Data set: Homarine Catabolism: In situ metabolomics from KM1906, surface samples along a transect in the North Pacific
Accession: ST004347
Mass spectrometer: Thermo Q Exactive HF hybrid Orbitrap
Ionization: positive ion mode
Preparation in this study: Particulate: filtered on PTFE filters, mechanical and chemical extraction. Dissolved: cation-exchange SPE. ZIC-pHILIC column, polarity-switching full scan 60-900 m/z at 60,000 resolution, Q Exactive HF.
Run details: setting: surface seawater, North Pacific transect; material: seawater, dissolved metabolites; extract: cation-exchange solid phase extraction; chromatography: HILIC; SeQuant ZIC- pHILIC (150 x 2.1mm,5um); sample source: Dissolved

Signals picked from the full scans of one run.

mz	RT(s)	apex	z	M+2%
99.056	4	7.7e4	-	-
167.107	4	7.1e4	-	-
122.060	4	6.6e4	-	-
108.045	4	6.3e4	-	-
175.054	4	5.7e4	-	-
149.060	4	4.7e4	-	-
171.101	4	3.9e4	-	-
198.185	6	7.3e4	-	-
111.056	7	5.9e4	-	-
110.060	7	4.0e4	-	-
130.065	8	5.6e4	-	-
136.076	8	3.7e4	-	-
142.086	8	3.6e4	-	-
112.088	8	2.9e4	-	-
169.122	9	5.0e4	-	-
66.035	9	3.5e4	-	-
123.055	9	3.1e4	-	-
273.254	9	2.7e4	-	-
408.146	10	8.6e4	-	-
312.229	10	5.5e4	-	-
144.081	10	4.0e4	-	-
436.177	10	3.7e4	-	-
493.327	10	1.9e4	-	-
358.201	11	6.2e4	-	-
129.091	11	3.6e4	-	-
89.035	11	3.1e4	-	-
81.070	11	2.2e4	-	-
436.342	12	6.8e4	-	-
342.107	12	6.3e4	-	-
354.099	12	5.1e4	-	-
158.097	12	3.5e4	-	-
72.045	12	2.3e4	-	-
185.154	12	2.3e4	-	-
69.045	13	4.2e4	-	-
244.263	13	3.0e4	-	-
191.128	13	2.6e4	-	-
323.269	13	2.4e4	-	-
150.128	14	2.7e4	-	-
709.515	14	2.6e4	-	-
213.160	14	2.5e4	-	-
